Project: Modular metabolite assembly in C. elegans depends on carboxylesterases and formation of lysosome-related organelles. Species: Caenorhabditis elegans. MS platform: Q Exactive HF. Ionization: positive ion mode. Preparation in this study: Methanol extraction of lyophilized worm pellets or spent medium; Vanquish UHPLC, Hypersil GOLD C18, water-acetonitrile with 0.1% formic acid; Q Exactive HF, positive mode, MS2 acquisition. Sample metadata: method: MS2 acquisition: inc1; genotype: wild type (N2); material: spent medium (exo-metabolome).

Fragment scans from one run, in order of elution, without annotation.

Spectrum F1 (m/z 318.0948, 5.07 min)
318.0946:10000
86.0969:1135
84.0813:688
274.0166:494
290.0119:482
300.1350:368
72.0813:367
129.1022:308
70.9778:286

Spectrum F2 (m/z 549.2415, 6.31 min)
549.2421:10000
296.1466:8599
276.0843:2075
212.0893:1554
226.1046:1360
84.0814:404
166.0840:395
144.1022:350
176.0681:329
289.8082:187
189.7784:163
359.0168:153
267.9354:147

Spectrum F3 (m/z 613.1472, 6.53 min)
274.0160:10000
286.0159:6235
232.0055:5200
334.0372:5068
352.0477:3757
186.9688:2546
174.9688:1793
298.0162:1757
316.0265:1754
244.0054:1580
292.0263:1294
216.9802:744
234.9913:731
304.0268:708
189.9951:621
246.9898:553
256.0049:526
268.0056:491

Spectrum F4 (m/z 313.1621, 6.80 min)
84.9602:10000
285.1120:3701
303.1229:2388
313.1613:1654
295.0963:1450
102.9708:1083
267.1002:990
86.0967:581
249.0898:298
267.1247:292
70.0655:255
283.0584:247
154.0984:218
192.1090:210
94.9967:199
56.9653:183

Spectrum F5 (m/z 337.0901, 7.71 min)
337.0909:10000
305.0647:828
86.0971:696
84.0816:584
191.0365:577
72.0814:477
319.2588:462
209.0807:446
269.1828:383
104.9084:377
58.8920:330

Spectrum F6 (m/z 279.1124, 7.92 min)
252.1212:10000
118.0655:586
251.1174:479
137.0600:293
236.0487:209
72.0816:148
62.0607:143
86.0970:117
144.0808:106

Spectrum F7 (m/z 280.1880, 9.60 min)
265.0747:10000
164.0163:2883
234.1109:2644
165.0197:2366
120.0445:1225
264.2322:755
264.1118:690
62.0608:603
149.0250:381
233.1060:366
86.0972:363
132.0451:360
135.0920:330
72.0817:314
265.2284:311
232.0925:304
219.0728:248

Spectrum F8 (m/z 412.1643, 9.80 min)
252.1073:10000
184.0450:4419
196.0450:3591
250.1120:2986
251.1148:2125
182.0495:1663
194.0497:1248
195.0527:773
183.0531:703
69.0696:180
85.0276:145
346.0999:138

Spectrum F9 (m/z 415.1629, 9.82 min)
253.1106:10000
252.1069:4365
184.0452:3799
196.0451:3230
415.1655:3162
251.1147:2445
197.0488:2283
185.0490:2200
250.1116:1107
194.0496:961
182.0497:863
195.0516:776
183.0519:766
241.0566:223
87.1225:183
53.8992:174
102.0550:153
50.0219:132

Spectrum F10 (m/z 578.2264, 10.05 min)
325.1318:10000
292.0490:4910
343.1425:4150
310.0592:3762
231.0908:2710
274.0380:2537
213.0805:2001
187.0282:1898
578.2260:1700
169.0167:1549
348.0747:1477
269.1065:1436
307.1222:1255
287.1164:762
560.2184:582
205.0386:511
249.1016:482
426.4099:393

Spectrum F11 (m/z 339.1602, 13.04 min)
223.1059:10000
222.1026:5693
196.0950:482
195.0917:329
69.0706:255
83.0858:220
57.0706:197
117.0575:138
67.0548:109
68.0585:109
81.0703:107

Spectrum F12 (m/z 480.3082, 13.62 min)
310.2740:10000
292.2635:4294
86.0605:2908
341.2961:310
98.0603:258
293.1852:215
291.1717:164
83.0863:138

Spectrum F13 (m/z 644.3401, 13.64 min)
310.2739:10000
292.2644:1851
86.0607:1412
139.9987:450
510.9242:406
509.6815:403
116.0522:356
93.0500:352
126.0412:314

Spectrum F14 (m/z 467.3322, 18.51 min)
295.3186:10000
313.3295:3296
294.3158:1559
155.0112:645
393.2942:640
312.3246:616
58.0659:613
449.3250:452
84.0814:377
142.0264:364
345.9281:330
69.0704:316
211.7676:315
244.1465:303
219.1836:286
59.0130:277
70.9026:275
82.0359:267

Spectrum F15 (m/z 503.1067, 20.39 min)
299.0616:10000
149.0450:4849
167.0554:4797
91.0578:3618
73.0474:3154
344.9764:3118
281.0508:2512
239.0947:1256
359.0279:1138
221.0842:697
283.0290:414
415.0363:374
326.9660:177
341.0167:158
75.0267:136
265.0186:123
167.0766:114
61.0113:108

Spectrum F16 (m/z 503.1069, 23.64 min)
299.0616:10000
167.0555:3557
149.0449:3503
344.9767:2539
73.0474:2327
281.0509:2072
91.0578:1940
239.0955:882
359.0290:699
221.0841:511
415.0376:464
283.0294:272
341.0203:226
225.0437:182
258.2500:154
400.6714:150
159.9833:147
471.4256:146

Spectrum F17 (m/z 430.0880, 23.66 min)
360.0283:10000
91.0578:7866
73.0473:6455
149.0447:4014
167.0553:3213
342.0174:2888
359.0277:2267
168.0571:1859
150.0452:1783
343.9967:1580
325.9872:1467
92.0572:1251
74.0470:1193
74.0508:765
164.0775:558
290.3542:514
304.9223:513
399.4715:509

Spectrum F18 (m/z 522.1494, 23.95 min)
299.0617:10000
149.0450:2981
167.0555:2654
281.0509:2256
344.9770:2252
91.0578:1332
73.0474:1246
359.0282:945
239.0949:882
415.0359:671
221.0849:458
283.0309:315
326.9651:241
341.0164:162
190.0733:143
424.0616:120
321.9927:103

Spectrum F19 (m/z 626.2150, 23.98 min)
285.0096:10000
355.0696:9180
91.0579:7817
299.0618:7715
73.0474:7402
223.0637:6240
359.0286:4341
225.0428:3508
281.0518:1442
167.0558:1202
149.0453:1050
341.0176:852
268.9781:669
355.1118:605
227.0227:401
597.2224:325
95.0855:309
71.0861:308

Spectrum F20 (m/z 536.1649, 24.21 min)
299.0616:10000
167.0554:3301
149.0449:3247
344.9763:2502
281.0507:2454
73.0474:1680
91.0578:1562
359.0283:1109
415.0367:1035
239.0949:866
223.0636:671
221.0841:566
225.0428:480
341.0175:222
326.9647:204
283.0298:177
355.0704:142

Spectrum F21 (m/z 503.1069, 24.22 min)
299.0618:10000
167.0555:4885
149.0450:4792
344.9763:3425
73.0474:2988
91.0579:2585
281.0508:2510
359.0296:1428
239.0951:1334
221.0847:759
415.0373:568
283.0303:446
326.9668:441
75.0267:223
342.9970:218
165.0337:151
125.9242:147
307.6685:139

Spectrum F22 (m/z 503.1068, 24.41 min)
299.0612:10000
149.0449:4207
167.0556:3967
344.9761:3193
91.0578:2375
281.0508:2365
73.0474:2003
359.0275:963
239.0952:699
244.1099:616
389.9908:603
221.0851:519
341.7944:480
97.9502:435
205.2110:432
395.1956:416
407.2080:387
51.0637:369
